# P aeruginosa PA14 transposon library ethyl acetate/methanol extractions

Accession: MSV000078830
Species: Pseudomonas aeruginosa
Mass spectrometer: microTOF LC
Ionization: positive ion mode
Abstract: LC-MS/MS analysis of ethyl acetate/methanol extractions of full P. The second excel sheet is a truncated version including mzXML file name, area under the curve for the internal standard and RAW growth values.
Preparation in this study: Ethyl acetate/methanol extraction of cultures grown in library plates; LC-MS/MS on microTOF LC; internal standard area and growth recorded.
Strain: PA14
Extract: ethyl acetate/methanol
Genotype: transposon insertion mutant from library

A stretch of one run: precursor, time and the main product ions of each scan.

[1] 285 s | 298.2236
mass = 158.059 relInt = 5
mass = 159.069 relInt = 80
mass = 160.074 relInt = 12
mass = 172.077 relInt = 100
mass = 173.081 relInt = 26
mass = 184.076 relInt = 12
mass = 186.091 relInt = 12
mass = 198.092 relInt = 7
mass = 210.091 relInt = 6
mass = 296.200 relInt = 22

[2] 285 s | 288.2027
mass = 146.062 relInt = 12
mass = 147.068 relInt = 14
mass = 159.068 relInt = 11
mass = 172.075 relInt = 6
mass = 175.064 relInt = 100
mass = 176.068 relInt = 15
mass = 186.056 relInt = 20
mass = 188.072 relInt = 34
mass = 189.077 relInt = 7
mass = 286.184 relInt = 29

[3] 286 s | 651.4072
mass = 111.050 relInt = 7
mass = 135.119 relInt = 23
mass = 153.127 relInt = 100
mass = 171.066 relInt = 8
mass = 171.138 relInt = 88
mass = 172.141 relInt = 16
mass = 189.150 relInt = 11
mass = 239.094 relInt = 15
mass = 257.105 relInt = 8
mass = 293.121 relInt = 9

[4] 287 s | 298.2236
mass = 158.060 relInt = 5
mass = 159.069 relInt = 79
mass = 160.072 relInt = 13
mass = 172.077 relInt = 100
mass = 173.082 relInt = 25
mass = 184.076 relInt = 10
mass = 185.081 relInt = 4
mass = 186.092 relInt = 10
mass = 198.091 relInt = 7
mass = 296.202 relInt = 10

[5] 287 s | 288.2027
mass = 146.060 relInt = 16
mass = 147.068 relInt = 18
mass = 159.068 relInt = 13
mass = 172.076 relInt = 6
mass = 175.063 relInt = 100
mass = 176.066 relInt = 15
mass = 186.056 relInt = 44
mass = 188.071 relInt = 33
mass = 189.078 relInt = 7
mass = 286.182 relInt = 52

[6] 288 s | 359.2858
mass = 69.072 relInt = 21
mass = 81.071 relInt = 12
mass = 83.057 relInt = 12
mass = 95.049 relInt = 13
mass = 107.085 relInt = 42
mass = 111.079 relInt = 28
mass = 135.121 relInt = 63
mass = 153.127 relInt = 100
mass = 171.139 relInt = 27
mass = 219.165 relInt = 12

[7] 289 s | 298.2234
mass = 158.060 relInt = 5
mass = 159.069 relInt = 73
mass = 160.074 relInt = 11
mass = 172.077 relInt = 100
mass = 173.081 relInt = 27
mass = 184.076 relInt = 10
mass = 185.082 relInt = 6
mass = 186.092 relInt = 11
mass = 198.089 relInt = 6
mass = 296.200 relInt = 13

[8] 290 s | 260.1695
mass = 133.054 relInt = 6
mass = 146.065 relInt = 19
mass = 147.068 relInt = 30
mass = 159.067 relInt = 14
mass = 172.080 relInt = 8
mass = 175.062 relInt = 100
mass = 176.070 relInt = 11
mass = 186.086 relInt = 9
mass = 188.068 relInt = 31
mass = 258.151 relInt = 8

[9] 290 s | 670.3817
mass = 135.116 relInt = 16
mass = 203.023 relInt = 21
mass = 211.130 relInt = 25
mass = 257.098 relInt = 15
mass = 315.106 relInt = 100
mass = 381.258 relInt = 80
mass = 382.264 relInt = 15
mass = 503.252 relInt = 25
mass = 527.325 relInt = 31
mass = 537.227 relInt = 15

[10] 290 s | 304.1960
mass = 147.069 relInt = 13
mass = 159.073 relInt = 14
mass = 175.062 relInt = 100
mass = 176.062 relInt = 30
mass = 188.072 relInt = 27
mass = 202.090 relInt = 25
mass = 245.130 relInt = 12
mass = 301.226 relInt = 13
mass = 302.212 relInt = 69
mass = 304.192 relInt = 31

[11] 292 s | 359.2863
mass = 69.075 relInt = 13
mass = 93.066 relInt = 10
mass = 95.024 relInt = 10
mass = 95.087 relInt = 16
mass = 107.090 relInt = 19
mass = 128.152 relInt = 12
mass = 135.119 relInt = 45
mass = 136.124 relInt = 12
mass = 153.127 relInt = 100
mass = 171.140 relInt = 13

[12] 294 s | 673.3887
mass = 211.131 relInt = 22
mass = 245.038 relInt = 13
mass = 315.107 relInt = 56
mass = 316.105 relInt = 17
mass = 381.260 relInt = 100
mass = 382.262 relInt = 45
mass = 503.247 relInt = 31
mass = 527.322 relInt = 32
mass = 528.310 relInt = 11
mass = 673.380 relInt = 96

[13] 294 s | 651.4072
mass = 111.113 relInt = 6
mass = 135.118 relInt = 22
mass = 153.128 relInt = 96
mass = 154.130 relInt = 12
mass = 171.138 relInt = 100
mass = 172.141 relInt = 8
mass = 189.148 relInt = 16
mass = 239.091 relInt = 14
mass = 257.100 relInt = 7
mass = 293.123 relInt = 9

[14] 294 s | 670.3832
mass = 221.031 relInt = 24
mass = 288.200 relInt = 14
mass = 315.107 relInt = 48
mass = 333.111 relInt = 19
mass = 381.260 relInt = 100
mass = 382.260 relInt = 23
mass = 391.162 relInt = 13
mass = 409.169 relInt = 19
mass = 503.245 relInt = 36
mass = 527.316 relInt = 20

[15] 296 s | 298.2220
mass = 159.069 relInt = 94
mass = 160.072 relInt = 23
mass = 168.076 relInt = 15
mass = 172.076 relInt = 64
mass = 173.081 relInt = 19
mass = 184.076 relInt = 100
mass = 185.082 relInt = 69
mass = 186.090 relInt = 16
mass = 210.092 relInt = 26
mass = 296.200 relInt = 46

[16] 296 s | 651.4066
mass = 129.058 relInt = 8
mass = 135.119 relInt = 28
mass = 153.054 relInt = 7
mass = 153.129 relInt = 100
mass = 154.132 relInt = 12
mass = 171.138 relInt = 95
mass = 172.142 relInt = 10
mass = 239.094 relInt = 12
mass = 257.096 relInt = 9
mass = 275.114 relInt = 10

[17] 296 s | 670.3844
mass = 129.056 relInt = 15
mass = 171.135 relInt = 33
mass = 315.107 relInt = 48
mass = 333.108 relInt = 18
mass = 381.265 relInt = 100
mass = 382.270 relInt = 15
mass = 409.178 relInt = 13
mass = 503.243 relInt = 32
mass = 527.316 relInt = 46
mass = 537.221 relInt = 18

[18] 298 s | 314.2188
mass = 146.060 relInt = 40
mass = 159.068 relInt = 65
mass = 160.074 relInt = 18
mass = 172.076 relInt = 28
mass = 174.055 relInt = 23
mass = 175.064 relInt = 100
mass = 176.069 relInt = 22
mass = 188.072 relInt = 54
mass = 202.089 relInt = 20
mass = 312.231 relInt = 39

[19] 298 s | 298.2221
mass = 159.069 relInt = 100
mass = 160.072 relInt = 17
mass = 168.081 relInt = 18
mass = 172.077 relInt = 68
mass = 184.076 relInt = 74
mass = 185.082 relInt = 63
mass = 186.095 relInt = 19
mass = 198.092 relInt = 19
mass = 210.095 relInt = 25
mass = 296.204 relInt = 63

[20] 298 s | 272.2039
mass = 133.047 relInt = 8
mass = 159.070 relInt = 29
mass = 160.073 relInt = 14
mass = 172.074 relInt = 33
mass = 173.081 relInt = 19
mass = 175.063 relInt = 11
mass = 184.074 relInt = 26
mass = 185.081 relInt = 39
mass = 270.185 relInt = 41
mass = 272.202 relInt = 100

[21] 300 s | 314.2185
mass = 146.060 relInt = 36
mass = 159.068 relInt = 66
mass = 162.054 relInt = 21
mass = 172.075 relInt = 29
mass = 174.055 relInt = 27
mass = 175.064 relInt = 100
mass = 176.068 relInt = 21
mass = 188.072 relInt = 81
mass = 189.078 relInt = 20
mass = 312.231 relInt = 33

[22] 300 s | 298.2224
mass = 159.069 relInt = 100
mass = 168.080 relInt = 13
mass = 172.076 relInt = 88
mass = 183.067 relInt = 17
mass = 184.075 relInt = 84
mass = 185.081 relInt = 67
mass = 186.088 relInt = 24
mass = 198.091 relInt = 15
mass = 210.090 relInt = 18
mass = 296.202 relInt = 53

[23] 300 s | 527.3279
mass = 187.061 relInt = 6
mass = 203.014 relInt = 7
mass = 211.133 relInt = 56
mass = 329.159 relInt = 11
mass = 357.191 relInt = 59
mass = 358.188 relInt = 9
mass = 381.262 relInt = 72
mass = 382.263 relInt = 12
mass = 525.312 relInt = 7
mass = 527.322 relInt = 100

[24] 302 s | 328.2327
mass = 159.069 relInt = 46
mass = 160.082 relInt = 18
mass = 172.076 relInt = 70
mass = 175.062 relInt = 29
mass = 184.079 relInt = 19
mass = 188.069 relInt = 34
mass = 199.096 relInt = 16
mass = 325.237 relInt = 20
mass = 326.248 relInt = 100
mass = 328.228 relInt = 65

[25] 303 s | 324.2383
mass = 145.055 relInt = 30
mass = 146.050 relInt = 30
mass = 159.067 relInt = 30
mass = 172.073 relInt = 100
mass = 178.032 relInt = 61
mass = 184.082 relInt = 30
mass = 190.030 relInt = 34
mass = 198.095 relInt = 67
mass = 224.105 relInt = 33
mass = 226.125 relInt = 45

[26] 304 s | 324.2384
mass = 146.036 relInt = 17
mass = 159.070 relInt = 68
mass = 160.076 relInt = 25
mass = 172.073 relInt = 68
mass = 173.080 relInt = 31
mass = 178.041 relInt = 20
mass = 184.077 relInt = 33
mass = 190.036 relInt = 33
mass = 198.088 relInt = 100
mass = 199.096 relInt = 26

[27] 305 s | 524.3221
mass = 135.118 relInt = 13
mass = 153.129 relInt = 20
mass = 185.005 relInt = 11
mass = 211.129 relInt = 100
mass = 300.223 relInt = 11
mass = 357.187 relInt = 58
mass = 373.160 relInt = 14
mass = 381.257 relInt = 98
mass = 383.170 relInt = 11
mass = 409.175 relInt = 14

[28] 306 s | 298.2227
mass = 159.069 relInt = 27
mass = 160.073 relInt = 3
mass = 168.081 relInt = 5
mass = 172.076 relInt = 17
mass = 173.081 relInt = 4
mass = 184.077 relInt = 38
mass = 185.084 relInt = 21
mass = 186.090 relInt = 9
mass = 198.092 relInt = 3
mass = 298.219 relInt = 100

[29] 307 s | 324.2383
mass = 146.036 relInt = 14
mass = 158.062 relInt = 12
mass = 159.067 relInt = 53
mass = 172.073 relInt = 54
mass = 184.079 relInt = 39
mass = 185.084 relInt = 19
mass = 190.034 relInt = 22
mass = 198.092 relInt = 32
mass = 199.105 relInt = 14
mass = 324.235 relInt = 100

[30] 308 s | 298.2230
mass = 159.069 relInt = 71
mass = 160.071 relInt = 11
mass = 168.081 relInt = 18
mass = 172.075 relInt = 45
mass = 173.085 relInt = 18
mass = 184.076 relInt = 100
mass = 185.083 relInt = 78
mass = 186.090 relInt = 26
mass = 198.090 relInt = 9
mass = 199.095 relInt = 7

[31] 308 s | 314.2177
mass = 146.060 relInt = 43
mass = 159.069 relInt = 100
mass = 162.057 relInt = 39
mass = 172.077 relInt = 42
mass = 174.059 relInt = 42
mass = 175.063 relInt = 86
mass = 184.079 relInt = 44
mass = 188.072 relInt = 37
mass = 198.090 relInt = 56
mass = 312.230 relInt = 79

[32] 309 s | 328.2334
mass = 159.069 relInt = 36
mass = 160.075 relInt = 10
mass = 172.076 relInt = 48
mass = 173.081 relInt = 11
mass = 175.065 relInt = 12
mass = 186.089 relInt = 11
mass = 198.091 relInt = 8
mass = 216.101 relInt = 12
mass = 326.248 relInt = 100
mass = 328.230 relInt = 32

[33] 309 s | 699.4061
mass = 85.020 relInt = 11
mass = 315.105 relInt = 80
mass = 357.201 relInt = 18
mass = 367.256 relInt = 13
mass = 407.270 relInt = 79
mass = 408.281 relInt = 17
mass = 409.294 relInt = 18
mass = 503.245 relInt = 23
mass = 553.341 relInt = 12
mass = 699.396 relInt = 100

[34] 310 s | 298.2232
mass = 159.069 relInt = 52
mass = 168.082 relInt = 12
mass = 172.076 relInt = 45
mass = 173.079 relInt = 5
mass = 184.076 relInt = 100
mass = 185.083 relInt = 44
mass = 186.089 relInt = 17
mass = 198.092 relInt = 6
mass = 199.096 relInt = 5

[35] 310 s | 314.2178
mass = 159.069 relInt = 100
mass = 162.057 relInt = 31
mass = 172.078 relInt = 27
mass = 174.058 relInt = 20
mass = 175.063 relInt = 49
mass = 176.066 relInt = 14
mass = 184.077 relInt = 42
mass = 188.071 relInt = 54
mass = 198.091 relInt = 34
mass = 245.111 relInt = 25

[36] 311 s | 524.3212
mass = 153.129 relInt = 29
mass = 169.048 relInt = 31
mass = 171.135 relInt = 22
mass = 209.087 relInt = 16
mass = 211.132 relInt = 98
mass = 221.107 relInt = 21
mass = 263.122 relInt = 34
mass = 357.186 relInt = 92
mass = 381.261 relInt = 100
mass = 391.149 relInt = 19

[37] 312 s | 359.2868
mass = 69.075 relInt = 14
mass = 93.070 relInt = 19
mass = 97.065 relInt = 14
mass = 107.088 relInt = 13
mass = 109.100 relInt = 12
mass = 111.084 relInt = 20
mass = 112.121 relInt = 10
mass = 135.118 relInt = 83
mass = 153.127 relInt = 100
mass = 171.141 relInt = 14

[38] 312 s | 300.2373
mass = 159.069 relInt = 21
mass = 160.071 relInt = 5
mass = 168.080 relInt = 4
mass = 172.077 relInt = 13
mass = 173.083 relInt = 3
mass = 184.075 relInt = 16
mass = 185.084 relInt = 13
mass = 186.088 relInt = 6
mass = 298.217 relInt = 53
mass = 300.233 relInt = 100

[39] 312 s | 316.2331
mass = 159.069 relInt = 98
mass = 162.055 relInt = 18
mass = 172.076 relInt = 32
mass = 174.058 relInt = 23
mass = 175.064 relInt = 18
mass = 176.070 relInt = 16
mass = 186.091 relInt = 21
mass = 198.091 relInt = 11
mass = 298.218 relInt = 15
mass = 314.212 relInt = 100

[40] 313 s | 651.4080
mass = 85.032 relInt = 23
mass = 111.118 relInt = 15
mass = 135.117 relInt = 17
mass = 153.128 relInt = 97
mass = 154.136 relInt = 14
mass = 171.137 relInt = 100
mass = 172.141 relInt = 29
mass = 183.068 relInt = 14
mass = 189.148 relInt = 23
mass = 190.146 relInt = 19

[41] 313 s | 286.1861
mass = 146.064 relInt = 12
mass = 147.076 relInt = 8
mass = 160.079 relInt = 6
mass = 175.065 relInt = 52
mass = 186.057 relInt = 100
mass = 187.061 relInt = 18
mass = 188.072 relInt = 19
mass = 200.070 relInt = 12
mass = 202.093 relInt = 7
mass = 228.140 relInt = 6

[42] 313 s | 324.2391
mass = 120.045 relInt = 26
mass = 159.068 relInt = 52
mass = 172.074 relInt = 95
mass = 184.076 relInt = 85
mass = 185.079 relInt = 34
mass = 190.036 relInt = 26
mass = 198.094 relInt = 100
mass = 199.095 relInt = 35
mass = 212.105 relInt = 27
mass = 214.123 relInt = 26

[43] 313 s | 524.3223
mass = 153.128 relInt = 24
mass = 171.135 relInt = 8
mass = 185.013 relInt = 9
mass = 211.130 relInt = 55
mass = 263.120 relInt = 7
mass = 357.189 relInt = 86
mass = 358.203 relInt = 7
mass = 381.263 relInt = 100
mass = 409.175 relInt = 12
mass = 415.238 relInt = 11

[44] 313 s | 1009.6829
mass = 135.118 relInt = 11
mass = 153.128 relInt = 61
mass = 154.132 relInt = 6
mass = 171.139 relInt = 100
mass = 172.142 relInt = 11
mass = 189.149 relInt = 40
mass = 239.092 relInt = 8
mass = 293.124 relInt = 18
mass = 341.269 relInt = 12
mass = 359.279 relInt = 18

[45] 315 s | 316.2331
mass = 158.062 relInt = 11
mass = 159.068 relInt = 100
mass = 162.057 relInt = 17
mass = 172.074 relInt = 19
mass = 175.063 relInt = 30
mass = 186.094 relInt = 18
mass = 187.092 relInt = 9
mass = 188.072 relInt = 12
mass = 298.217 relInt = 9
mass = 314.212 relInt = 36

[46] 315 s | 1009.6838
mass = 111.046 relInt = 5
mass = 135.117 relInt = 9
mass = 153.128 relInt = 55
mass = 171.139 relInt = 100
mass = 172.141 relInt = 10
mass = 189.148 relInt = 45
mass = 239.093 relInt = 5
mass = 293.123 relInt = 13
mass = 341.270 relInt = 15
mass = 359.276 relInt = 20

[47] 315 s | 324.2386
mass = 159.067 relInt = 59
mass = 160.076 relInt = 17
mass = 172.075 relInt = 68
mass = 173.081 relInt = 14
mass = 183.066 relInt = 20
mass = 184.076 relInt = 64
mass = 185.079 relInt = 22
mass = 186.090 relInt = 15
mass = 190.030 relInt = 14
mass = 198.092 relInt = 100

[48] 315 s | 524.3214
mass = 153.128 relInt = 19
mass = 169.051 relInt = 10
mass = 171.141 relInt = 9
mass = 187.060 relInt = 12
mass = 211.128 relInt = 61
mass = 212.130 relInt = 12
mass = 287.116 relInt = 18
mass = 357.188 relInt = 70
mass = 381.260 relInt = 100
mass = 415.245 relInt = 8

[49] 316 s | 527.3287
mass = 158.993 relInt = 6
mass = 187.054 relInt = 4
mass = 211.130 relInt = 49
mass = 357.189 relInt = 51
mass = 358.199 relInt = 11
mass = 381.262 relInt = 62
mass = 382.264 relInt = 19
mass = 383.171 relInt = 3
mass = 411.208 relInt = 4
mass = 527.323 relInt = 100

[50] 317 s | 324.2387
mass = 159.069 relInt = 44
mass = 160.076 relInt = 18
mass = 172.076 relInt = 100
mass = 173.083 relInt = 12
mass = 183.069 relInt = 15
mass = 184.077 relInt = 57
mass = 185.083 relInt = 42
mass = 186.091 relInt = 18
mass = 198.090 relInt = 74
mass = 210.090 relInt = 15

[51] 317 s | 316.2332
mass = 159.070 relInt = 89
mass = 162.055 relInt = 26
mass = 172.077 relInt = 25
mass = 173.083 relInt = 12
mass = 175.065 relInt = 29
mass = 176.076 relInt = 13
mass = 186.086 relInt = 34
mass = 188.068 relInt = 13
mass = 214.121 relInt = 13
mass = 314.212 relInt = 100

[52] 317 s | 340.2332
mass = 159.067 relInt = 100
mass = 160.073 relInt = 43
mass = 172.077 relInt = 81
mass = 175.060 relInt = 45
mass = 184.075 relInt = 50
mass = 185.083 relInt = 40
mass = 186.084 relInt = 62
mass = 198.091 relInt = 66
mass = 214.084 relInt = 76
mass = 224.105 relInt = 40

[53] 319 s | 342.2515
mass = 159.070 relInt = 100
mass = 172.077 relInt = 97
mass = 173.082 relInt = 25
mass = 175.059 relInt = 59
mass = 184.076 relInt = 32
mass = 186.062 relInt = 33
mass = 196.082 relInt = 30
mass = 200.106 relInt = 23
mass = 324.224 relInt = 23
mass = 340.225 relInt = 73

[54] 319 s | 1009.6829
mass = 129.058 relInt = 6
mass = 135.119 relInt = 9
mass = 153.129 relInt = 63
mass = 171.138 relInt = 100
mass = 172.140 relInt = 16
mass = 189.147 relInt = 60
mass = 257.099 relInt = 6
mass = 293.121 relInt = 16
mass = 341.266 relInt = 25
mass = 359.278 relInt = 33

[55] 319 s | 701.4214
mass = 239.160 relInt = 17
mass = 315.103 relInt = 100
mass = 333.132 relInt = 10
mass = 409.289 relInt = 84
mass = 410.300 relInt = 35
mass = 503.248 relInt = 21
mass = 504.249 relInt = 11
mass = 531.267 relInt = 15
mass = 532.282 relInt = 11
mass = 555.346 relInt = 23

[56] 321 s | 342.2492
mass = 158.058 relInt = 24
mass = 159.069 relInt = 51
mass = 160.073 relInt = 29
mass = 172.074 relInt = 100
mass = 175.067 relInt = 37
mass = 185.082 relInt = 35
mass = 186.083 relInt = 36
mass = 196.077 relInt = 29
mass = 324.233 relInt = 47
mass = 340.224 relInt = 70

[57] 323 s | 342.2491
mass = 159.068 relInt = 100
mass = 172.077 relInt = 42
mass = 175.061 relInt = 22
mass = 184.078 relInt = 15
mass = 185.083 relInt = 18
mass = 186.090 relInt = 22
mass = 198.091 relInt = 16
mass = 199.100 relInt = 14
mass = 324.229 relInt = 27
mass = 340.228 relInt = 55

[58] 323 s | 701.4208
mass = 315.107 relInt = 100
mass = 333.113 relInt = 18
mass = 347.057 relInt = 16
mass = 357.188 relInt = 25
mass = 409.292 relInt = 61
mass = 410.295 relInt = 34
mass = 503.247 relInt = 29
mass = 531.275 relInt = 16
mass = 555.344 relInt = 51
mass = 556.349 relInt = 14

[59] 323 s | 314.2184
mass = 159.070 relInt = 21
mass = 162.064 relInt = 14
mass = 172.072 relInt = 15
mass = 175.064 relInt = 40
mass = 176.074 relInt = 13
mass = 186.083 relInt = 21
mass = 188.074 relInt = 15
mass = 226.123 relInt = 11
mass = 312.224 relInt = 21
mass = 314.215 relInt = 100

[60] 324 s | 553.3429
mass = 137.136 relInt = 9
mass = 211.132 relInt = 45
mass = 239.158 relInt = 9
mass = 357.186 relInt = 53
mass = 385.209 relInt = 9
mass = 407.280 relInt = 84
mass = 409.286 relInt = 26
mass = 479.288 relInt = 9
mass = 546.641 relInt = 12
mass = 553.337 relInt = 100

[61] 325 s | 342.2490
mass = 159.067 relInt = 100
mass = 172.074 relInt = 48
mass = 173.083 relInt = 20
mass = 175.063 relInt = 19
mass = 176.070 relInt = 25
mass = 184.076 relInt = 34
mass = 198.091 relInt = 40
mass = 244.133 relInt = 24
mass = 324.229 relInt = 27
mass = 340.232 relInt = 23

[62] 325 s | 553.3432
mass = 137.128 relInt = 22
mass = 155.142 relInt = 21
mass = 211.127 relInt = 96
mass = 242.154 relInt = 20
mass = 357.195 relInt = 100
mass = 358.191 relInt = 34
mass = 383.205 relInt = 40
mass = 407.276 relInt = 70
mass = 408.272 relInt = 31
mass = 502.203 relInt = 25

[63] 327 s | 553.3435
mass = 187.056 relInt = 20
mass = 211.133 relInt = 46
mass = 244.126 relInt = 12
mass = 330.191 relInt = 9
mass = 357.190 relInt = 100
mass = 358.195 relInt = 22
mass = 385.213 relInt = 13
mass = 407.272 relInt = 66
mass = 408.281 relInt = 12
mass = 409.291 relInt = 23

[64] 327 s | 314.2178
mass = 159.064 relInt = 34
mass = 175.063 relInt = 100
mass = 176.064 relInt = 43
mass = 184.080 relInt = 52
mass = 185.091 relInt = 29
mass = 186.052 relInt = 50
mass = 188.071 relInt = 55
mass = 196.081 relInt = 45
mass = 198.089 relInt = 28
mass = 245.090 relInt = 26

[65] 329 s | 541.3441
mass = 211.133 relInt = 100
mass = 214.077 relInt = 19
mass = 225.143 relInt = 49
mass = 271.196 relInt = 24
mass = 329.127 relInt = 21
mass = 357.188 relInt = 83
mass = 371.202 relInt = 52
mass = 395.278 relInt = 91
mass = 396.273 relInt = 32
mass = 441.749 relInt = 21

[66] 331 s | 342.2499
mass = 158.061 relInt = 92
mass = 159.072 relInt = 79
mass = 172.075 relInt = 77
mass = 175.063 relInt = 40
mass = 184.081 relInt = 58
mass = 186.085 relInt = 57
mass = 188.071 relInt = 100
mass = 256.168 relInt = 36
mass = 324.227 relInt = 75
mass = 340.225 relInt = 85

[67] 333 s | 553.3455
mass = 187.054 relInt = 9
mass = 211.130 relInt = 100
mass = 239.168 relInt = 8
mass = 301.095 relInt = 6
mass = 357.189 relInt = 68
mass = 358.189 relInt = 7
mass = 383.199 relInt = 10
mass = 407.273 relInt = 94
mass = 408.284 relInt = 6
mass = 409.287 relInt = 13

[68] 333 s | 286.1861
mass = 146.058 relInt = 15
mass = 159.070 relInt = 26
mass = 172.076 relInt = 28
mass = 174.060 relInt = 16
mass = 175.064 relInt = 58
mass = 184.078 relInt = 33
mass = 186.057 relInt = 100
mass = 188.071 relInt = 47
mass = 189.077 relInt = 20
mass = 198.085 relInt = 18

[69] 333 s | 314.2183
mass = 79.058 relInt = 38
mass = 146.064 relInt = 29
mass = 162.053 relInt = 31
mass = 172.076 relInt = 64
mass = 173.074 relInt = 38
mass = 175.063 relInt = 88
mass = 184.060 relInt = 34
mass = 186.053 relInt = 40
mass = 188.075 relInt = 100
mass = 312.192 relInt = 41

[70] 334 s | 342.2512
mass = 146.054 relInt = 27
mass = 159.070 relInt = 52
mass = 172.078 relInt = 100
mass = 176.074 relInt = 43
mass = 186.062 relInt = 30
mass = 188.070 relInt = 77
mass = 189.071 relInt = 28
mass = 226.189 relInt = 30
mass = 242.124 relInt = 29
mass = 291.778 relInt = 32

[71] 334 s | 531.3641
mass = 81.072 relInt = 15
mass = 135.116 relInt = 21
mass = 137.132 relInt = 19
mass = 153.126 relInt = 100
mass = 161.132 relInt = 42
mass = 163.144 relInt = 17
mass = 171.135 relInt = 35
mass = 179.140 relInt = 20
mass = 181.162 relInt = 16
mass = 199.169 relInt = 13

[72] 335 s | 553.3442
mass = 187.055 relInt = 31
mass = 211.130 relInt = 86
mass = 212.132 relInt = 26
mass = 229.155 relInt = 28
mass = 357.185 relInt = 66
mass = 358.196 relInt = 21
mass = 383.203 relInt = 46
mass = 385.223 relInt = 28
mass = 407.278 relInt = 100
mass = 408.284 relInt = 25

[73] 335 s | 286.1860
mass = 146.063 relInt = 13
mass = 158.064 relInt = 15
mass = 174.054 relInt = 22
mass = 175.062 relInt = 100
mass = 176.073 relInt = 21
mass = 186.057 relInt = 68
mass = 189.076 relInt = 17
mass = 200.066 relInt = 17
mass = 202.084 relInt = 16
mass = 286.182 relInt = 94

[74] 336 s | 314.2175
mass = 86.099 relInt = 38
mass = 146.062 relInt = 40
mass = 159.065 relInt = 43
mass = 172.078 relInt = 58
mass = 173.075 relInt = 27
mass = 174.054 relInt = 30
mass = 175.064 relInt = 100
mass = 186.054 relInt = 61
mass = 188.070 relInt = 81
mass = 189.083 relInt = 25

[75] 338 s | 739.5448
mass = 119.048 relInt = 8
mass = 153.109 relInt = 8
mass = 164.006 relInt = 13
mass = 179.139 relInt = 8
mass = 199.181 relInt = 7
mass = 226.152 relInt = 6
mass = 289.020 relInt = 8
mass = 381.259 relInt = 100
mass = 382.274 relInt = 19
mass = 735.522 relInt = 7

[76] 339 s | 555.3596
mass = 169.048 relInt = 19
mass = 211.130 relInt = 100
mass = 239.162 relInt = 16
mass = 357.188 relInt = 80
mass = 385.212 relInt = 20
mass = 408.274 relInt = 25
mass = 409.294 relInt = 96
mass = 410.290 relInt = 16
mass = 411.210 relInt = 14
mass = 553.339 relInt = 29

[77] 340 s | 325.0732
mass = 120.045 relInt = 44
mass = 146.026 relInt = 100
mass = 159.066 relInt = 69
mass = 172.044 relInt = 73
mass = 180.045 relInt = 56
mass = 184.074 relInt = 57
mass = 185.087 relInt = 45
mass = 190.032 relInt = 66
mass = 198.088 relInt = 40
mass = 273.152 relInt = 32

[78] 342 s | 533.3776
mass = 81.071 relInt = 8
mass = 109.103 relInt = 11
mass = 135.115 relInt = 31
mass = 153.127 relInt = 100
mass = 163.147 relInt = 53
mass = 171.140 relInt = 34
mass = 181.159 relInt = 69
mass = 182.165 relInt = 21
mass = 199.168 relInt = 36
mass = 531.380 relInt = 11

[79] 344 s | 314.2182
mass = 154.959 relInt = 41
mass = 174.051 relInt = 64
mass = 175.065 relInt = 100
mass = 176.072 relInt = 60
mass = 186.051 relInt = 59
mass = 187.065 relInt = 41
mass = 188.066 relInt = 43
mass = 189.079 relInt = 64
mass = 192.067 relInt = 49
mass = 196.071 relInt = 38

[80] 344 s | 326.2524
mass = 146.027 relInt = 47
mass = 159.066 relInt = 34
mass = 184.073 relInt = 88
mass = 185.082 relInt = 100
mass = 190.027 relInt = 72
mass = 199.091 relInt = 39
mass = 211.093 relInt = 31
mass = 213.120 relInt = 42
mass = 255.129 relInt = 33
mass = 273.133 relInt = 47

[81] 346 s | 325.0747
mass = 146.026 relInt = 48
mass = 147.034 relInt = 20
mass = 159.070 relInt = 56
mass = 171.068 relInt = 20
mass = 172.063 relInt = 81
mass = 184.076 relInt = 75
mass = 185.081 relInt = 100
mass = 186.091 relInt = 46
mass = 190.029 relInt = 53
mass = 198.091 relInt = 22

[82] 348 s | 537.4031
mass = 153.128 relInt = 100
mass = 154.134 relInt = 59
mass = 163.147 relInt = 40
mass = 171.136 relInt = 31
mass = 181.161 relInt = 47
mass = 182.164 relInt = 44
mass = 199.166 relInt = 51
mass = 200.170 relInt = 51
mass = 258.111 relInt = 22
mass = 535.338 relInt = 24

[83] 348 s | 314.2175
mass = 146.062 relInt = 54
mass = 159.073 relInt = 46
mass = 172.076 relInt = 66
mass = 175.102 relInt = 55
mass = 176.062 relInt = 100
mass = 184.075 relInt = 43
mass = 186.052 relInt = 70
mass = 188.075 relInt = 76
mass = 198.121 relInt = 64
mass = 312.198 relInt = 48

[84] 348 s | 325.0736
mass = 120.045 relInt = 51
mass = 146.028 relInt = 87
mass = 157.133 relInt = 34
mass = 172.051 relInt = 37
mass = 180.041 relInt = 37
mass = 184.079 relInt = 100
mass = 185.080 relInt = 66
mass = 190.034 relInt = 85
mass = 191.043 relInt = 36
mass = 199.060 relInt = 39

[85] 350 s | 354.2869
mass = 105.068 relInt = 17
mass = 159.068 relInt = 100
mass = 160.071 relInt = 32
mass = 172.080 relInt = 57
mass = 173.086 relInt = 19
mass = 186.094 relInt = 36
mass = 230.060 relInt = 15
mass = 270.179 relInt = 15
mass = 282.180 relInt = 15
mass = 352.249 relInt = 24

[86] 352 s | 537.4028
mass = 111.118 relInt = 6
mass = 135.113 relInt = 7
mass = 143.104 relInt = 6
mass = 163.150 relInt = 7
mass = 164.149 relInt = 12
mass = 181.161 relInt = 18
mass = 182.165 relInt = 12
mass = 187.117 relInt = 6
mass = 270.189 relInt = 11
mass = 537.397 relInt = 100

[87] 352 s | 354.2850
mass = 159.068 relInt = 69
mass = 172.075 relInt = 100
mass = 184.081 relInt = 21
mass = 185.100 relInt = 21
mass = 195.180 relInt = 19
mass = 198.081 relInt = 17
mass = 214.123 relInt = 19
mass = 226.132 relInt = 31
mass = 228.137 relInt = 24
mass = 352.265 relInt = 70

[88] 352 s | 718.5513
mass = 95.087 relInt = 15
mass = 139.151 relInt = 9
mass = 239.233 relInt = 9
mass = 265.247 relInt = 21
mass = 308.294 relInt = 14
mass = 339.281 relInt = 13
mass = 575.503 relInt = 21
mass = 576.520 relInt = 9
mass = 577.515 relInt = 100
mass = 578.516 relInt = 29

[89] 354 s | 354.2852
mass = 100.079 relInt = 19
mass = 135.113 relInt = 19
mass = 159.065 relInt = 50
mass = 172.075 relInt = 100
mass = 173.081 relInt = 28
mass = 186.094 relInt = 20
mass = 208.122 relInt = 20
mass = 324.230 relInt = 27
mass = 347.175 relInt = 21
mass = 352.261 relInt = 43

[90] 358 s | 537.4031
mass = 83.092 relInt = 12
mass = 130.159 relInt = 8
mass = 153.116 relInt = 10
mass = 171.059 relInt = 7
mass = 238.193 relInt = 7
mass = 269.173 relInt = 8
mass = 340.324 relInt = 6
mass = 495.072 relInt = 6
mass = 497.259 relInt = 6
mass = 537.396 relInt = 100

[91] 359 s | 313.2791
mass = 146.067 relInt = 41
mass = 174.051 relInt = 39
mass = 175.060 relInt = 100
mass = 184.083 relInt = 44
mass = 185.082 relInt = 76
mass = 186.088 relInt = 31
mass = 189.078 relInt = 39
mass = 201.002 relInt = 34
mass = 202.088 relInt = 34
mass = 209.116 relInt = 50

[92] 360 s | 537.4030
mass = 107.090 relInt = 7
mass = 135.121 relInt = 8
mass = 154.136 relInt = 5
mass = 229.123 relInt = 6
mass = 279.179 relInt = 8
mass = 283.273 relInt = 5
mass = 318.950 relInt = 6
mass = 487.304 relInt = 5
mass = 535.316 relInt = 5
mass = 537.397 relInt = 100

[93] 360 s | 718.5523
mass = 239.233 relInt = 21
mass = 282.276 relInt = 19
mass = 308.301 relInt = 14
mass = 339.289 relInt = 13
mass = 419.268 relInt = 12
mass = 575.500 relInt = 37
mass = 576.505 relInt = 20
mass = 577.517 relInt = 100
mass = 578.518 relInt = 41
mass = 579.533 relInt = 14

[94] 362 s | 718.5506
mass = 239.231 relInt = 12
mass = 265.258 relInt = 18
mass = 266.267 relInt = 10
mass = 282.280 relInt = 17
mass = 339.288 relInt = 15
mass = 575.501 relInt = 32
mass = 576.507 relInt = 11
mass = 577.522 relInt = 100
mass = 578.526 relInt = 41
mass = 579.525 relInt = 17

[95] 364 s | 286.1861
mass = 130.071 relInt = 21
mass = 146.058 relInt = 25
mass = 172.075 relInt = 18
mass = 173.080 relInt = 17
mass = 175.061 relInt = 100
mass = 176.072 relInt = 25
mass = 185.083 relInt = 26
mass = 186.059 relInt = 98
mass = 188.071 relInt = 63
mass = 201.081 relInt = 19

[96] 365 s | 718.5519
mass = 109.103 relInt = 11
mass = 121.102 relInt = 10
mass = 135.116 relInt = 9
mass = 237.221 relInt = 10
mass = 265.255 relInt = 13
mass = 282.281 relInt = 14
mass = 339.290 relInt = 12
mass = 575.503 relInt = 22
mass = 577.515 relInt = 100
mass = 578.523 relInt = 43

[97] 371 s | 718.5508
mass = 265.255 relInt = 13
mass = 282.281 relInt = 10
mass = 309.300 relInt = 6
mass = 313.267 relInt = 7
mass = 339.298 relInt = 6
mass = 575.503 relInt = 25
mass = 576.502 relInt = 8
mass = 577.518 relInt = 100
mass = 578.517 relInt = 35
mass = 579.536 relInt = 7

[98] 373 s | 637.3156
mass = 147.112 relInt = 23
mass = 337.024 relInt = 57
mass = 393.088 relInt = 29
mass = 394.095 relInt = 12
mass = 469.110 relInt = 19
mass = 470.110 relInt = 14
mass = 525.181 relInt = 39
mass = 581.242 relInt = 100
mass = 582.249 relInt = 46
mass = 583.260 relInt = 13

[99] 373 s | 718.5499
mass = 95.088 relInt = 12
mass = 109.105 relInt = 23
mass = 239.238 relInt = 11
mass = 265.253 relInt = 18
mass = 308.297 relInt = 13
mass = 340.299 relInt = 11
mass = 575.511 relInt = 15
mass = 576.500 relInt = 22
mass = 577.521 relInt = 100
mass = 578.516 relInt = 37

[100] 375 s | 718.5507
mass = 97.105 relInt = 9
mass = 239.237 relInt = 29
mass = 265.255 relInt = 12
mass = 280.261 relInt = 10
mass = 308.294 relInt = 14
mass = 339.285 relInt = 22
mass = 575.502 relInt = 27
mass = 577.520 relInt = 100
mass = 578.520 relInt = 49
mass = 579.529 relInt = 13
